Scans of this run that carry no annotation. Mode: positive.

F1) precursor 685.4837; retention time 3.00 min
117.0905	506
186.1224	646
313.2006	426
380.2446	535
389.2509	602
409.2647	725
410.2721	399
438.2885	684
447.2920	943
467.3103	779
467.8080	497
496.3259	533
505.3325	878
525.8462	466
563.3668	616
564.3872	389
621.4182	460
679.4538	999

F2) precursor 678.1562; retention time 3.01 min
117.0906	583
157.1042	422
175.1320	476
233.1755	441
313.1984	453
331.2100	495
351.2237	723
380.2474	789
380.7409	397
389.2511	768
409.2681	591
409.7687	440
438.2874	999
438.7880	545
447.2925	785
467.3095	865
496.3328	680
505.3358	649

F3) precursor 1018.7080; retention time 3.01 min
117.0917	78
157.1051	87
157.1254	93
175.1329	160
234.1821	88
331.2187	82
447.3005	131
505.3365	110
506.3469	80
563.3733	113
679.4526	83
737.5019	93
795.5413	220
796.5599	106
911.6254	105
969.6727	83
970.6702	90
1018.7040	999

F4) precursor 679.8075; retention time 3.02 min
117.0907	428
157.1027	354
175.1337	527
186.1254	390
331.2091	388
351.2249	387
380.2469	785
389.2509	690
409.2648	999
409.7683	407
438.2885	743
438.7874	432
447.2910	864
467.3069	620
467.8101	421
496.3323	431
505.3357	673
525.3493	363

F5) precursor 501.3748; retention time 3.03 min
158.9630	91
175.0382	63
184.1124	58
184.8918	104
198.9509	72
230.0907	57
242.8525	57
251.0596	56
270.8879	65
293.2030	72
294.9380	55
307.2229	68
385.1926	58
443.1917	56
483.0894	61
498.2530	66
498.5063	59
501.3750	999

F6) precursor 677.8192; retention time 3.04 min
117.0903	546
175.1333	474
186.1221	651
351.2267	519
380.2448	803
389.2492	726
409.2641	999
409.7678	529
429.2789	665
438.2876	989
447.2922	850
467.3083	916
496.3297	522
496.8299	487
505.3307	769
506.3408	574
525.3506	598
554.3716	531

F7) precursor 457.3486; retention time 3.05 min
102.0877	89
138.9072	97
147.1145	94
148.0877	103
179.9689	91
183.1534	85
184.8881	198
184.9880	92
203.0625	106
280.9380	89
290.1138	86
315.1825	140
317.1972	107
345.8844	86
354.9558	95
455.2618	132
455.3438	119
457.3481	999

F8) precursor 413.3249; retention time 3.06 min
123.0405	58
130.9946	58
142.0571	64
155.0009	90
170.9958	50
174.0137	53
180.9248	53
184.8941	53
209.0831	50
245.1951	50
263.9094	62
300.1978	55
354.2184	53
357.3604	51
371.1602	101
372.1921	64
388.2844	54
413.3240	999

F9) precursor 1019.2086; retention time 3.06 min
117.0903	71
157.1246	88
175.1333	100
244.1624	102
447.2909	118
503.3329	65
505.3300	96
546.3709	68
563.3709	82
564.3790	78
621.4139	69
622.4225	100
737.5057	83
739.5195	75
795.5430	132
853.5758	122
911.6260	67
1019.2078	999

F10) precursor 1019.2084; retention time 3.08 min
117.0893	124
157.1178	67
175.1336	107
177.1171	86
186.1247	98
215.1604	72
371.2402	68
389.2569	93
447.2905	123
487.3321	69
563.3868	127
621.4223	128
679.4493	138
737.5029	110
795.5450	132
853.5797	98
911.6243	107
1019.2081	999

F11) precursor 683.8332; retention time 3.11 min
157.1049	609
186.1209	582
233.1742	510
273.1840	570
380.2451	687
389.2496	863
409.2679	814
409.7688	934
438.2880	807
438.7906	646
447.2912	981
448.2991	510
467.3059	886
496.3309	618
505.3340	671
563.3757	999
621.4181	821
679.4551	685

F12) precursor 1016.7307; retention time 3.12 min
117.0930	603
157.1170	414
175.1324	999
186.1247	429
233.1722	366
244.1668	435
389.2500	618
447.2943	420
563.3782	429
621.4218	519
679.4654	654
680.4563	480
737.5015	630
738.4987	432
795.5440	591
796.5539	498
912.6508	456
1016.7421	399

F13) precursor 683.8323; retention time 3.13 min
117.0912	528
157.1037	472
175.1331	510
186.1250	487
380.2464	351
389.2523	675
390.2475	308
409.2657	999
409.7746	389
438.2903	360
447.2942	785
467.3110	482
467.8128	338
496.3281	392
505.3365	735
563.3786	748
621.4175	470
679.4559	470

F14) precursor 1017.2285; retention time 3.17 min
115.0739	517
117.0912	752
157.1062	999
157.1227	764
175.1319	736
177.1188	589
186.1245	789
206.1390	545
215.1477	617
233.1771	558
389.2568	842
447.2933	689
621.4152	792
679.4565	927
737.5084	720
795.5438	636
853.5889	582
911.6198	551

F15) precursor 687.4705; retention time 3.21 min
117.0909	221
157.1044	203
175.1311	184
186.1235	203
215.1469	208
351.2256	154
380.2460	218
389.2506	226
409.2681	340
438.2897	177
447.2920	329
467.3053	209
505.3290	201
525.8486	183
554.3778	163
621.4182	189
679.4604	193
687.4707	999

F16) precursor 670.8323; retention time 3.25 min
108.0851	999
117.0905	882
137.1067	506
157.1218	362
166.1274	428
175.1343	744
186.1216	434
206.1350	255
224.1706	199
233.1763	709
255.1597	206
291.2145	263
331.2141	210
389.2526	366
390.2637	236
447.2931	571
505.3341	317
563.3799	579

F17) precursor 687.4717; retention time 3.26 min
117.0914	189
186.1240	259
313.1977	205
380.2466	164
389.2506	306
409.7717	162
438.2813	215
447.2888	318
467.3136	243
496.3319	303
505.3327	186
563.3723	177
621.4221	164
622.4258	190
641.4279	218
679.4584	220
680.4669	233
687.4720	999

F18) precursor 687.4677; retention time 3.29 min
99.0800	134
117.0903	148
186.1212	145
313.1960	188
351.2234	175
380.2451	221
389.2515	306
409.2650	451
438.2820	186
447.2893	395
467.3101	319
496.3297	209
505.3293	221
506.3354	142
563.3712	327
621.4169	156
679.4575	296
687.4700	999

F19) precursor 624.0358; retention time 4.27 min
393.9716	39
413.9801	38
475.9916	50
477.9873	39
540.0059	149
558.0161	65
622.0299	999

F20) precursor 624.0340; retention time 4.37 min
393.9716	33
415.9732	42
455.9846	39
475.9924	38
477.9898	57
540.0051	149
558.0165	57
622.0293	999

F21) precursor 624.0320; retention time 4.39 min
393.9737	39
415.9726	40
455.9866	46
475.9927	45
477.9898	66
540.0059	129
541.0094	38
558.0159	48
622.0294	999
624.0308	46

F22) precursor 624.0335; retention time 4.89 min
393.9717	45
475.9911	33
477.9862	58
540.0042	148
558.0146	33
622.0294	999
624.0336	34

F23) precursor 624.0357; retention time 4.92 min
477.9865	64
540.0060	187
541.0072	40
558.0169	52
622.0289	999
622.1071	33
624.0282	32

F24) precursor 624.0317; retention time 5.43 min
393.9731	64
413.9790	46
475.9964	47
477.9877	75
540.0041	139
558.0150	61
622.0296	999
624.0364	53

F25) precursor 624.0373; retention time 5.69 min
393.9719	45
455.9890	49
477.9905	55
540.0047	143
558.0133	40
622.0276	999
624.0363	35

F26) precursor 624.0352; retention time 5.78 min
393.9682	46
455.9886	50
477.9892	61
540.0076	149
558.0167	47
622.0303	999
624.0372	49

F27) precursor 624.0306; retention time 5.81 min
331.9545	39
393.9724	41
415.9731	40
455.9879	40
477.9908	57
540.0051	134
558.0224	41
622.0296	999
624.0366	40

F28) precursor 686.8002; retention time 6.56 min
115.0761	202
175.1346	232
184.8913	191
345.2339	193
380.2462	215
389.2410	332
409.2690	221
410.2664	259
448.2968	221
467.8086	221
495.3152	191
496.3295	257
497.3258	244
563.3702	191
679.4489	300
683.4327	196
684.4351	204
686.8018	999

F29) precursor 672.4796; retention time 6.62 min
99.0806	287
108.0855	774
115.0764	283
117.0913	772
137.1050	837
157.1230	285
166.1277	352
175.1328	999
195.1472	390
233.1724	410
298.8180	280
313.2000	343
389.2471	394
447.2902	480
505.3424	487
546.3774	294
563.3810	294
621.4070	378

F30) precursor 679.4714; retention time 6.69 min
117.0910	515
175.1312	390
215.1490	498
313.1965	476
371.2422	399
380.2487	597
380.7443	396
389.2513	580
409.2655	462
409.7674	440
438.2869	999
447.2915	579
467.3054	736
467.8107	379
496.3278	358
505.3308	370
563.3747	389
621.4167	519

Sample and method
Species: Homo sapiens
MS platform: maXis
Study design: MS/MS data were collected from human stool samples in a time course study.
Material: stool
Method: maXis instrument, MS/MS
Dataset: Human Stool Study from Human Stool
Repository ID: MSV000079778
